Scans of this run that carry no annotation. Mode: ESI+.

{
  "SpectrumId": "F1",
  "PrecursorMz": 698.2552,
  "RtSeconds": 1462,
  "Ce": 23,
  "msms": [[78.464, 772], [88.978, 891], [97.907, 999], [98.013, 846], [100.627, 890], [135.425, 811], [200.708, 724]]
}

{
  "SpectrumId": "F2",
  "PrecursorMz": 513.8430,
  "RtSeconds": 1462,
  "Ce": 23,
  "msms": [[190.884, 886], [238.127, 999], [250.265, 899], [260.222, 975], [497.551, 962]]
}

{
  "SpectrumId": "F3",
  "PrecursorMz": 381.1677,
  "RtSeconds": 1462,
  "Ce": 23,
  "msms": [[51.906, 66], [147.932, 71], [150.179, 63], [165.010, 68], [178.989, 74], [207.049, 66], [381.168, 999]]
}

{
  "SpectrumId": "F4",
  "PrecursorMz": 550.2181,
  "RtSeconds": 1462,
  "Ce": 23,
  "msms": [[97.988, 999], [162.948, 862], [192.196, 935], [380.427, 919], [477.734, 906]]
}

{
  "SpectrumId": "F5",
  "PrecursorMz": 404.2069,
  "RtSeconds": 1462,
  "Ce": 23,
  "msms": [[76.966, 831], [191.006, 841], [288.956, 870], [353.945, 999]]
}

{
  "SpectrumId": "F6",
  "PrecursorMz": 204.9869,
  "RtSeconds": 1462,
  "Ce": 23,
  "msms": [[50.986, 120], [134.821, 139], [204.986, 999]]
}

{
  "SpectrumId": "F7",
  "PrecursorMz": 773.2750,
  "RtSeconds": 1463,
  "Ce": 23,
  "msms": [[85.061, 902], [112.879, 808], [147.951, 859], [168.961, 911], [178.939, 793], [182.828, 929], [289.786, 846], [297.793, 880], [374.413, 909], [413.693, 802], [636.000, 999], [724.520, 998]]
}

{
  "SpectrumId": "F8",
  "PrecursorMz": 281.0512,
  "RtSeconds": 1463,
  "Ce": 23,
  "msms": [[84.922, 541], [121.022, 461], [269.931, 468], [281.051, 999]]
}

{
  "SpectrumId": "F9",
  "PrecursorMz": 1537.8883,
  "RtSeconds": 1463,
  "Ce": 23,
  "msms": [[179.973, 895], [333.080, 969], [369.066, 693], [371.540, 832], [411.228, 816], [469.641, 869], [536.663, 857], [711.881, 879], [811.355, 886], [821.753, 780], [1181.976, 999], [1302.615, 998]]
}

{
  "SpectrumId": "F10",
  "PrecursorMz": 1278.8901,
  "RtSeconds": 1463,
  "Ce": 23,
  "msms": [[172.012, 757], [241.156, 789], [270.308, 969], [310.881, 887], [312.314, 851], [341.974, 759], [514.734, 789], [713.104, 835], [1034.746, 869], [1081.499, 999]]
}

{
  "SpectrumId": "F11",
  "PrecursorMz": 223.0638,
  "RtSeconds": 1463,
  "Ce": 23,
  "msms": [[84.919, 191], [96.916, 233], [223.064, 999]]
}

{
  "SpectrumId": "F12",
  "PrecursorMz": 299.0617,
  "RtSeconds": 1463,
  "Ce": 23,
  "msms": [[61.904, 669], [198.068, 603], [215.987, 737], [299.062, 999]]
}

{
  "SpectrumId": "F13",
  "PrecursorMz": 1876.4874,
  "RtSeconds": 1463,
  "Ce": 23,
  "msms": [[536.735, 999], [641.610, 984]]
}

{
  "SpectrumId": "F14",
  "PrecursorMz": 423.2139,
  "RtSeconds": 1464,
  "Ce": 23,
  "msms": [[114.013, 99], [115.944, 87], [137.873, 89], [423.215, 999]]
}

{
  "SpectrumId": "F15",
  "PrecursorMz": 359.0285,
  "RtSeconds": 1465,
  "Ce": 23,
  "msms": [[64.078, 910], [159.973, 999], [178.094, 914], [272.007, 975], [350.754, 960]]
}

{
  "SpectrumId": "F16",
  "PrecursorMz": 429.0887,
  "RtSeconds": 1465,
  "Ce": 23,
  "msms": [[99.984, 241], [328.713, 223], [342.018, 320], [360.029, 999]]
}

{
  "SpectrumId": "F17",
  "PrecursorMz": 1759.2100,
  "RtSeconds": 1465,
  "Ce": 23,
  "msms": [[166.218, 780], [361.340, 829], [394.720, 873], [785.045, 999], [1155.150, 872], [1722.823, 917]]
}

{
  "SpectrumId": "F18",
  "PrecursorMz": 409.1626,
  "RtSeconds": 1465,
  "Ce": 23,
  "msms": [[71.009, 200], [131.026, 229], [146.893, 220], [164.865, 216], [406.681, 200], [409.163, 999]]
}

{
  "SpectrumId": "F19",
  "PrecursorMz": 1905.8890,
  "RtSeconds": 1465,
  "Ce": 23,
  "msms": [[203.427, 623], [230.838, 721], [276.310, 782], [368.008, 638], [374.044, 690], [410.168, 764], [416.297, 694], [504.434, 879], [634.977, 656], [796.172, 667], [1018.959, 699], [1184.231, 782], [1270.628, 820], [1373.588, 999]]
}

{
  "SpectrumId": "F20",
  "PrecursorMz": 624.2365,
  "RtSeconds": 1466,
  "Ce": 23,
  "msms": [[428.006, 919], [428.252, 774], [454.057, 999], [537.567, 843]]
}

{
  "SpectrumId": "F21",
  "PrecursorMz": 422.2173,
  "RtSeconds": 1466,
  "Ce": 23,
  "msms": [[57.007, 999], [126.890, 874], [182.865, 820], [201.065, 903], [210.241, 842], [365.174, 929]]
}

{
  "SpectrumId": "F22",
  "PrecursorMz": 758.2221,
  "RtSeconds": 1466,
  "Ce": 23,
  "msms": [[107.967, 50], [126.162, 42], [149.045, 74], [167.055, 80], [221.084, 109], [225.043, 102], [239.095, 177], [281.051, 265], [295.104, 109], [299.062, 999], [341.019, 77], [355.070, 405], [359.028, 331], [415.037, 288], [429.089, 573], [475.007, 52], [503.108, 403], [758.225, 99]]
}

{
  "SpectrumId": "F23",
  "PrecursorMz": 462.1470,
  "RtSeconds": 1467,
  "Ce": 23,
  "msms": [[54.215, 999], [57.910, 925], [67.523, 891], [103.882, 848]]
}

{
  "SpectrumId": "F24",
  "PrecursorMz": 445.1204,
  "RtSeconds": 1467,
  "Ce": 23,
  "msms": [[59.070, 469], [240.025, 445], [359.029, 999], [395.488, 473], [417.840, 451]]
}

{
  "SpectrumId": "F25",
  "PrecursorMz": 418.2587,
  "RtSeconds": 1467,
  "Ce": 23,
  "msms": [[50.916, 612], [77.874, 626], [78.029, 670], [133.982, 632], [139.968, 588], [199.896, 601], [220.840, 697], [238.039, 639], [261.735, 629], [261.856, 669], [326.987, 707], [350.893, 999], [378.228, 658]]
}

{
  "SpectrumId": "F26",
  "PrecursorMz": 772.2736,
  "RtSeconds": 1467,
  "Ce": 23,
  "msms": [[80.948, 999], [88.978, 767], [95.956, 804], [96.888, 650], [123.930, 675], [156.866, 754], [271.124, 813], [324.116, 703], [370.180, 737], [641.172, 678]]
}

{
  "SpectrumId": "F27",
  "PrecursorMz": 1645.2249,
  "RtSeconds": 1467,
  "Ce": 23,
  "msms": [[150.636, 999], [164.374, 913], [685.188, 920], [1364.918, 970]]
}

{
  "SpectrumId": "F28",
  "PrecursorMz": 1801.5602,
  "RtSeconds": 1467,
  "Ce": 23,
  "msms": [[154.517, 934], [158.002, 835], [211.574, 791], [232.003, 848], [238.313, 936], [334.884, 790], [379.561, 865], [934.863, 914], [1068.368, 946], [1737.132, 999]]
}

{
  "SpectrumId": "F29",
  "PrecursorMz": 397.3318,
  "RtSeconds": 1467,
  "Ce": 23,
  "msms": [[202.021, 274], [254.151, 240], [338.227, 273], [339.182, 307], [346.066, 266], [350.924, 281], [397.331, 999]]
}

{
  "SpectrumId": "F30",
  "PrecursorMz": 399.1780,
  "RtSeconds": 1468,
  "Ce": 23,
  "msms": [[106.961, 27], [124.162, 28], [167.868, 27], [350.700, 30], [399.178, 999]]
}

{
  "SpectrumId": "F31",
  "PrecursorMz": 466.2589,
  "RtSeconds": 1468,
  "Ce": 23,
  "msms": [[58.948, 879], [72.622, 925], [121.392, 941], [352.096, 973], [409.161, 999]]
}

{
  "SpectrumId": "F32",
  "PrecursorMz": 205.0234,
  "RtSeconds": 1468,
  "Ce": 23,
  "msms": [[65.038, 134], [70.972, 133], [88.978, 327], [103.073, 143], [205.023, 999]]
}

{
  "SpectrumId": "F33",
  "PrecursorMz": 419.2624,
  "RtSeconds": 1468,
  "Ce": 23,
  "msms": [[64.926, 750], [86.942, 768], [94.022, 672], [208.846, 693], [251.956, 647], [269.210, 640], [282.904, 845], [350.892, 999]]
}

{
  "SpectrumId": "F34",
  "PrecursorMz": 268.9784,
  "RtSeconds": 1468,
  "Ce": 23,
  "msms": [[53.894, 981], [81.927, 880], [124.007, 999], [124.084, 848], [182.032, 899], [188.878, 810]]
}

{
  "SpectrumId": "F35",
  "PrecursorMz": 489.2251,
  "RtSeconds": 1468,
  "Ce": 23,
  "msms": [[113.934, 100], [189.796, 77], [325.745, 84], [400.987, 114], [471.335, 88], [481.030, 95], [489.224, 999]]
}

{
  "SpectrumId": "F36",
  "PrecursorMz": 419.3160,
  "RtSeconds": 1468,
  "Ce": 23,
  "msms": [[72.004, 830], [80.950, 939], [82.051, 857], [122.942, 829], [278.194, 845], [315.675, 791], [348.975, 858], [350.893, 999], [360.440, 945]]
}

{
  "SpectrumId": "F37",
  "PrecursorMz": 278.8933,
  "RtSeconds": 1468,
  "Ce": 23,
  "msms": [[52.053, 999], [67.980, 868], [73.071, 893], [88.939, 896]]
}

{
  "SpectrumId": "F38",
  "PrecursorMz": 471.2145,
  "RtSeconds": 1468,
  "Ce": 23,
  "msms": [[86.869, 237], [94.991, 183], [150.976, 210], [214.942, 213], [471.215, 999]]
}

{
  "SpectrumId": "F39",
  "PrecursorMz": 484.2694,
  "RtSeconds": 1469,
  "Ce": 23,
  "msms": [[98.108, 360], [156.111, 375], [157.968, 454], [174.172, 379], [239.177, 379], [262.733, 504], [335.344, 450], [339.201, 407], [484.275, 999]]
}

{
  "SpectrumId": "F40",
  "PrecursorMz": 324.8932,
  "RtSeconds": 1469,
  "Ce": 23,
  "msms": [[53.032, 773], [88.978, 999], [149.012, 703], [153.156, 810]]
}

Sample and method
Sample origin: Homo sapiens
Instrument: Thermo Orbitrap Exploris 240
Sample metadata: treatment: mock infection; time: 24 hours post infection; strain: HFF-hTERT fibroblasts; material: cultured fibroblast cells; chromatography: Reversed phase; Phenomenex Kinetex C18 (100 x 2.1mm,2.6um)
Data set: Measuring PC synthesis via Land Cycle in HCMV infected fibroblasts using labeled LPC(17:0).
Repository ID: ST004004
